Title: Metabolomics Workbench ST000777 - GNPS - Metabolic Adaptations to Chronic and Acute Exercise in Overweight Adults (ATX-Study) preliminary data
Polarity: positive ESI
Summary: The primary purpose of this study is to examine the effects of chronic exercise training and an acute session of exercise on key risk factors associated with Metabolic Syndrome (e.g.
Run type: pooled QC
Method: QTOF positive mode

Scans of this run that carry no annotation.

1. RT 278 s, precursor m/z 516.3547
{"masses": [165.0964,359.2079,471.3417,516.3554],
 "heights": [6.7,30.8,8.5,100.0]}

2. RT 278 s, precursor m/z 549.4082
{"masses": [204.9725,273.1196,317.0974,317.1188,489.2530,489.3037,549.4084],
 "heights": [5.8,3.3,35.0,3.6,100.0,4.5,87.7]}

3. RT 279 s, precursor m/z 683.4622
{"masses": [500.4388,623.3198,624.4171,624.4418,683.4659],
 "heights": [52.2,33.3,25.0,100.0,8.7]}

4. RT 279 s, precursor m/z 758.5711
{"masses": [184.0726,740.5719,758.5674],
 "heights": [22.7,13.7,100.0]}

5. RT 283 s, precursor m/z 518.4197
{"masses": [100.1143,123.1204,419.3047,445.3843,518.4211],
 "heights": [21.2,7.8,9.6,14.9,100.0]}

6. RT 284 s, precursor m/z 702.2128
{"masses": [207.0319,223.0645,265.0195,266.9978,281.0514,297.0846,315.0905,341.0200,355.0692,371.1005,415.0424,429.0907,445.1193,503.1041,519.1449,651.1437,667.1794,702.2092],
 "heights": [4.2,12.9,2.4,14.0,17.2,9.2,3.4,29.0,56.1,46.1,5.0,34.4,35.0,1.6,3.2,2.6,11.4,100.0]}

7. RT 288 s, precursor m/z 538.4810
{"masses": [59.0677,88.1132,102.1289,165.0940,451.2607,538.4785,538.4875],
 "heights": [18.1,57.0,31.7,17.6,83.2,95.5,100.0]}

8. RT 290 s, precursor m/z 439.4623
{"masses": [88.1136,100.1121,101.1144,149.0228,253.1156,258.9308,319.1931,352.3512,370.2614,379.2616,421.3618,439.4662],
 "heights": [100.0,13.3,13.4,8.1,5.3,16.1,17.9,50.0,19.2,6.5,27.3,36.6]}

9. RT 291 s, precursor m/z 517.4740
{"masses": [123.1178,378.3384,429.3478,444.3828,517.4717],
 "heights": [3.0,2.3,0.7,10.2,100.0]}

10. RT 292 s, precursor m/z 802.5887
{"masses": [184.0722,722.5561,784.5789,802.5883],
 "heights": [19.7,13.2,100.0,58.5]}

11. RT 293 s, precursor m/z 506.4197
{"masses": [88.1123,432.3825,433.3809,506.4161],
 "heights": [100.0,19.5,58.6,84.4]}

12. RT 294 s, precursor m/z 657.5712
{"masses": [100.1157,292.1908,310.0448,540.4664,558.4632,597.4191,657.5680],
 "heights": [2.8,1.3,3.1,1.7,60.4,4.9,100.0]}

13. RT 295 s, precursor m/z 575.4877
{"masses": [292.2000,558.4653,575.4950],
 "heights": [8.9,100.0,29.8]}

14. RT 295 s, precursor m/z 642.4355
{"masses": [105.0690,119.0516,239.2411,385.2969,505.3508,519.3319,607.3894,625.4044,642.4316],
 "heights": [11.6,3.7,2.9,3.9,13.0,5.6,7.5,100.0,65.4]}

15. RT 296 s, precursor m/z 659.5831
{"masses": [59.0617,102.1330,599.2835,599.4062,599.4323,659.5836],
 "heights": [1.4,12.2,6.7,2.2,15.6,100.0]}

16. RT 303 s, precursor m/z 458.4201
{"masses": [88.1135,129.0598,156.1379,174.1432,325.3169,397.2937,398.3156,441.3885,458.4196],
 "heights": [5.3,3.7,4.0,3.7,16.4,4.8,4.8,3.4,100.0]}

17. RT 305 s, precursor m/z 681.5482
{"masses": [468.4647,468.4827,474.4690,492.4743,498.4491,498.4856,622.4802,646.2974,679.3953,681.5529],
 "heights": [0.7,2.2,3.9,3.5,0.7,20.3,30.1,1.3,1.3,100.0]}

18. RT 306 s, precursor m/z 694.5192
{"masses": [448.7915,474.4649,474.4819,492.4768,579.5394,628.3998,664.9759,665.4910,694.5112],
 "heights": [2.0,12.5,3.1,9.5,33.2,1.2,2.5,3.7,100.0]}

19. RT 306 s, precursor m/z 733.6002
{"masses": [184.0731,657.5594,675.5446,733.5977],
 "heights": [30.5,3.2,100.0,20.2]}

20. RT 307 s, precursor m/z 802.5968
{"masses": [184.0736,784.5851,802.5944],
 "heights": [20.5,100.0,58.7]}

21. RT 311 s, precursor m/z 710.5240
{"masses": [184.0743,514.4507,519.4866,540.4587,569.4515,606.2149,638.4613,651.4543,664.4762,697.5178,697.5380,707.5917,710.5274],
 "heights": [1.7,4.3,10.8,5.2,5.3,1.6,3.2,5.7,3.3,16.6,10.5,1.7,100.0]}

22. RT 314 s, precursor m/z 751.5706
{"masses": [146.9871,184.0736,185.0741,344.1560,361.2355,361.2604,540.4666,567.4252,568.4424,568.4645,692.4295,697.5313,720.5134,723.5132,723.5425,724.5392,734.5274,751.5645],
 "heights": [1.3,24.9,1.2,2.0,26.4,1.4,2.5,2.5,7.4,9.3,19.0,3.8,3.8,1.9,10.1,11.7,5.8,100.0]}

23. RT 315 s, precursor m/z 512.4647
{"masses": [89.0622,133.0790,221.1307,327.1966,512.4669],
 "heights": [3.5,4.2,5.5,29.2,100.0]}

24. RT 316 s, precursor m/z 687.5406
{"masses": [124.9977,184.0740,297.2453,413.2664,687.5366],
 "heights": [1.7,51.4,2.6,4.1,100.0]}

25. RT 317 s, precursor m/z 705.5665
{"masses": [184.0743,185.0746,186.0781,187.0782,315.1530,413.2563,703.5596,705.5698],
 "heights": [15.6,6.1,7.3,3.0,0.5,0.9,1.2,100.0]}

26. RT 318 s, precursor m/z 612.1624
{"masses": [207.0380,221.0872,223.0629,266.9950,281.0535,297.0795,355.0706,373.0899,595.1531,612.1619],
 "heights": [21.1,4.4,12.0,4.8,46.2,42.4,44.4,11.3,10.7,100.0]}

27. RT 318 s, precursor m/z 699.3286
{"masses": [184.0712,516.4750,638.4656,639.1541,640.4661],
 "heights": [6.7,56.2,37.5,100.0,50.1]}

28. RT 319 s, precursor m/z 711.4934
{"masses": [59.0612,528.4661,528.4925,652.4700,697.5327,711.4968],
 "heights": [0.8,10.8,0.8,27.1,2.8,100.0]}

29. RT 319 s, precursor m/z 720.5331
{"masses": [149.0288,184.0702,313.1310,500.4817,518.4929,680.4153,680.4439,690.9614,690.9966,691.0170,691.4921,718.2536,720.5352],
 "heights": [1.2,1.8,4.3,7.3,12.5,1.7,2.6,0.9,0.9,2.6,0.9,5.2,100.0]}

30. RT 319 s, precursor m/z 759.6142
{"masses": [184.0719,699.2877,701.5577],
 "heights": [30.6,2.4,100.0]}

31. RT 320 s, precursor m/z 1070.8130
{"masses": [664.4834,711.5419,720.5079,720.5352,721.0403,723.5408,724.5408,725.5688,1067.3561,1070.7998],
 "heights": [1.5,1.5,1.5,5.8,0.8,6.5,1.6,0.8,0.9,100.0]}

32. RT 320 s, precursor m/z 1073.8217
{"masses": [540.4690,664.4647,715.5704,723.5399,724.5461,1073.8102],
 "heights": [3.6,18.7,2.1,100.0,5.6,70.6]}

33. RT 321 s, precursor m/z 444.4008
{"masses": [89.0614,102.1297,121.0666,133.0856,139.1123,165.0865,177.1137,185.1149,209.1185,233.1888,277.2144,297.2426,315.1788,315.2539,399.2388,427.3084,427.3775,444.3998],
 "heights": [6.3,4.7,8.1,10.1,10.4,6.8,7.1,51.0,6.0,7.4,5.8,8.0,68.0,17.1,5.5,100.0,91.8,22.0]}

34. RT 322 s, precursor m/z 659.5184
{"masses": [59.0654,262.2552,500.4782,500.4931,518.4733,518.4895,518.5186,599.4452,641.4913,659.5173],
 "heights": [2.5,7.7,9.9,30.0,10.0,40.6,15.1,8.1,18.1,100.0]}

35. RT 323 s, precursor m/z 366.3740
{"masses": [88.1141,88.1247,100.1102,149.1256,201.0452,219.1694,223.1121,279.0946,366.3756],
 "heights": [34.1,6.0,4.2,5.2,18.0,4.2,6.3,100.0,79.5]}

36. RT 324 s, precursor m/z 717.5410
{"masses": [184.0727,185.0792,528.4785,613.7895,652.4609,652.4761,664.4714,711.5325,711.5542,717.5449],
 "heights": [100.0,10.6,4.5,9.7,5.0,15.0,5.0,36.5,73.0,52.4]}

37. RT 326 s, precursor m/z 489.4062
{"masses": [59.0608,317.1084,359.2009,360.2007,360.2174,377.1263,472.3301,489.4065],
 "heights": [6.8,11.3,9.0,1.8,3.0,1.8,22.7,100.0]}

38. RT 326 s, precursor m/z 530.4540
{"masses": [135.0791,167.0690,431.3470],
 "heights": [3.3,6.2,100.0]}

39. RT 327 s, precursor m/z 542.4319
{"masses": [114.0634,222.9907,225.0013,225.0117,235.0320,495.2772,507.3322,542.4329],
 "heights": [16.7,8.7,26.3,20.5,9.0,13.0,87.9,100.0]}

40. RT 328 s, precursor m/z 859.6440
{"masses": [413.2664,469.3269,469.3599,519.4789,859.6393],
 "heights": [100.0,4.7,15.8,2.2,51.0]}

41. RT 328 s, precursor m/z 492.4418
{"masses": [100.1086,102.1283,251.0484,251.0607,307.0977,363.1772,419.2249,419.2454,429.3671,475.2941],
 "heights": [19.7,100.0,7.8,15.6,17.3,62.6,26.9,20.2,61.2,39.4]}

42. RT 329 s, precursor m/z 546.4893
{"masses": [83.0877,100.1119,123.1180,407.3592,473.4116,487.2749,529.3629],
 "heights": [15.5,100.0,20.3,10.6,85.4,11.6,24.1]}

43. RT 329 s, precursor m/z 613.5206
{"masses": [207.0255,207.0387,223.0560,224.0683,281.0530,282.0560,298.0716,327.2889,355.0573,355.0772,356.0653,413.2774,578.4879,613.5149],
 "heights": [0.7,1.5,1.5,3.1,10.9,3.9,8.1,15.2,1.0,2.0,5.9,2.1,5.0,100.0]}

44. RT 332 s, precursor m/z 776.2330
{"masses": [184.0726,266.9951,281.0479,281.0606,341.0230,355.0675,371.0982,429.0778,445.1167,503.0810,503.1111,593.4391,593.4592,717.4449,749.5303,749.5633,754.5554,776.2324],
 "heights": [27.5,5.7,7.1,5.7,10.4,32.1,34.2,17.1,12.8,5.8,12.6,16.6,24.3,22.6,14.2,9.5,9.5,100.0]}

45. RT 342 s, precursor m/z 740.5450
{"masses": [88.1120,146.9822,184.0771,531.4964,556.4872,557.4499,557.5248,599.5036,681.4558,681.4920,740.5510],
 "heights": [6.0,2.7,3.1,2.6,2.7,2.7,1.3,10.4,3.0,13.1,100.0]}

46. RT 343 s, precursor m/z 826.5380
{"masses": [146.9825,184.0755,436.3186,621.4878,643.4711,767.4301,767.4623,767.5130,768.5479,768.5750,808.5770,808.6245,826.5437],
 "heights": [1.1,10.1,0.5,2.1,19.8,0.6,14.1,1.7,5.4,5.0,14.9,2.8,100.0]}

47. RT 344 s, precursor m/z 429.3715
{"masses": [165.0918,205.1150,401.3440],
 "heights": [100.0,51.9,18.8]}

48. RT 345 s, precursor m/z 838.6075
{"masses": [184.0738,780.5517,838.6010],
 "heights": [13.7,100.0,17.2]}

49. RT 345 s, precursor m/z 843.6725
{"masses": [184.0740,609.5168,703.5870,756.5515,785.5699,843.6615],
 "heights": [16.2,2.3,2.5,100.0,2.6,13.3]}

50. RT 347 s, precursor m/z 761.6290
{"masses": [184.0737,703.5737],
 "heights": [28.9,100.0]}

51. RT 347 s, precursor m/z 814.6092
{"masses": [184.0730,631.4673,755.4785,756.5484,814.6049],
 "heights": [15.4,2.0,4.3,100.0,23.7]}

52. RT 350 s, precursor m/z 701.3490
{"masses": [124.9999,184.0725],
 "heights": [4.2,100.0]}

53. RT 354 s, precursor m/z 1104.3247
{"masses": [184.0716,666.4575,703.5615,703.5916,725.5490,726.5371,726.5721,779.5231,892.3621,1104.3306],
 "heights": [6.9,10.9,35.4,22.5,62.8,8.0,36.0,16.6,2.5,100.0]}

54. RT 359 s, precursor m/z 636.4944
{"masses": [184.0736,618.4797,618.5119,636.4975],
 "heights": [10.6,13.6,3.5,100.0]}

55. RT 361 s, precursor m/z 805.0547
{"masses": [146.9814,184.0748,465.2397,599.5019,621.4833,622.4910,745.4774,746.4808,805.0434],
 "heights": [9.9,6.3,2.6,20.4,100.0,16.9,87.8,16.4,4.5]}

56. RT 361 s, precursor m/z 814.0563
{"masses": [184.0731,341.3016,478.3228,502.3263,503.3224,504.3560,550.3250,550.3441,624.5370,628.5423,629.5518,630.5194,673.9260,756.5518,795.5909,795.6210,810.9474,814.0464],
 "heights": [38.5,5.2,5.3,21.7,5.5,7.6,4.4,3.2,9.1,32.7,12.2,10.9,3.2,100.0,5.1,11.8,4.6,99.9]}

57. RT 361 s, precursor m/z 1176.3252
{"masses": [693.4937,740.5715,745.4825,752.5866,753.5737,766.5378,780.5474,783.5906,792.5428,804.5538,805.5206,805.5597,807.5706,828.5228,828.5598,829.5587,830.5574,1176.3213],
 "heights": [4.3,11.6,6.3,8.4,4.5,16.4,4.6,4.6,7.1,14.3,3.7,9.3,3.7,4.7,6.6,4.1,6.6,100.0]}

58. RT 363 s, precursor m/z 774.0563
{"masses": [184.0731,185.0737,186.0754],
 "heights": [100.0,13.4,26.8]}

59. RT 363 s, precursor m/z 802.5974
{"masses": [86.1009,184.0746,313.2766,502.3482,526.3379,597.4913,619.4661,619.5052,743.4607,744.5466,749.4584,788.5323,802.5883],
 "heights": [2.3,33.1,2.9,1.8,3.8,4.0,59.3,2.0,52.1,71.8,4.5,2.3,100.0]}

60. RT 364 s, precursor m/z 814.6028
{"masses": [184.0734,341.3108,496.3336,502.3166,550.3307,628.5322,629.5292,629.5563,673.5230,673.5483,754.5376,755.4866,756.5485,806.5643],
 "heights": [31.5,4.3,3.7,3.0,3.1,3.3,12.3,21.0,9.0,3.4,3.7,3.7,100.0,11.3]}

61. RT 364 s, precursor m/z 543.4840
{"masses": [123.1209,143.1038,176.1059,404.3662,470.3969,508.3282,543.4903],
 "heights": [1.8,0.6,2.1,2.1,11.0,10.8,100.0]}

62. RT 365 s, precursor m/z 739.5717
{"masses": [59.0644,146.9793,184.0749,516.5073,556.5059,598.4871,598.5050,680.4941,737.2025,739.5625],
 "heights": [2.8,0.6,1.8,1.2,18.8,0.6,2.2,30.2,0.7,100.0]}

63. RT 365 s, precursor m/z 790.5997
{"masses": [184.0725,404.3971,605.5336,649.5196,649.5474,732.5538,756.5689,758.5676,758.5974,782.5687,788.0518],
 "heights": [31.0,2.8,3.8,13.9,3.1,100.0,3.8,2.8,2.6,3.3,2.2]}

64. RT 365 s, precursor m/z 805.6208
{"masses": [184.0730,550.3333,599.5051,600.5101,621.4882,622.4860,745.4574,745.4915,746.4866,769.4744,780.5521,782.5687,782.6316],
 "heights": [100.0,4.5,5.5,10.6,14.9,67.4,5.2,13.5,99.9,4.0,6.2,23.7,3.6]}

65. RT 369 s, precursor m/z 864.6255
{"masses": [184.0726,806.5675,864.6194],
 "heights": [11.9,100.0,19.9]}

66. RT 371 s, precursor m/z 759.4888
{"masses": [125.0004,184.0735,185.0768,757.1458],
 "heights": [4.8,100.0,23.5,4.2]}

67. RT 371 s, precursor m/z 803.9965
{"masses": [86.0992,125.0010,184.0733,185.0797,599.4825,599.5024,621.4849,745.4736,745.5238,758.5637,758.5850,782.5701,783.5712,784.5764],
 "heights": [2.8,3.2,55.6,9.7,4.9,2.4,89.1,71.8,2.7,9.2,3.9,100.0,76.0,18.8]}

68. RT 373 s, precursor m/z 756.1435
{"masses": [184.0739,185.0691],
 "heights": [100.0,2.5]}

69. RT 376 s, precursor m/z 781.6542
{"masses": [146.9819,184.0738,185.0771,576.5063,597.4805,598.4851,721.4756,722.4794,745.4760,758.5646,759.5677],
 "heights": [9.1,60.5,5.1,20.0,17.0,79.6,15.3,100.0,5.3,27.9,4.4]}

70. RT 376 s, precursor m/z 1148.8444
{"masses": [184.0713,478.3325,597.4704,598.4907,721.4597,721.4873,722.4755,758.5664,759.5675,760.5728,780.5502,781.5508,782.5377,782.5739,1148.8274],
 "heights": [11.6,2.5,2.3,2.6,2.5,5.4,3.7,89.2,38.4,2.8,100.0,52.1,3.2,6.2,76.5]}

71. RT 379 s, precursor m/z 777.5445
{"masses": [184.0740,443.2573,478.2691,478.3267,502.3299,503.3294,503.3524,509.3026,575.5035,576.5048,605.5449,637.4119,649.4131,649.9279,664.2839,737.4377,758.5758,777.5399],
 "heights": [2.7,1.6,1.0,13.5,17.0,1.0,1.0,1.4,4.2,0.9,3.1,1.0,4.0,1.8,1.1,3.9,2.6,100.0]}

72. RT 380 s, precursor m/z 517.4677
{"masses": [123.1161,378.3436,388.3248,426.3717,444.3836,472.3495,517.4730],
 "heights": [1.4,0.5,0.5,1.6,22.7,0.6,100.0]}

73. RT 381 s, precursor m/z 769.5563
{"masses": [146.9819,184.0734,185.0781,502.3284,575.4932,579.5380,580.5365,597.4789,626.5136,627.5253,628.5245,721.4739,752.5463,758.5687,759.5723,760.5701,761.5760,761.6016],
 "heights": [2.6,56.4,5.8,2.4,4.5,3.9,41.5,14.4,2.5,5.0,12.7,14.5,3.5,100.0,14.0,3.5,2.9,2.1]}

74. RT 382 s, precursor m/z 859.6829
{"masses": [124.9996,184.0732,185.0744,758.5632,759.5720,760.5765,780.5475,859.6945],
 "heights": [2.4,77.5,6.4,100.0,10.7,5.0,2.2,3.1]}
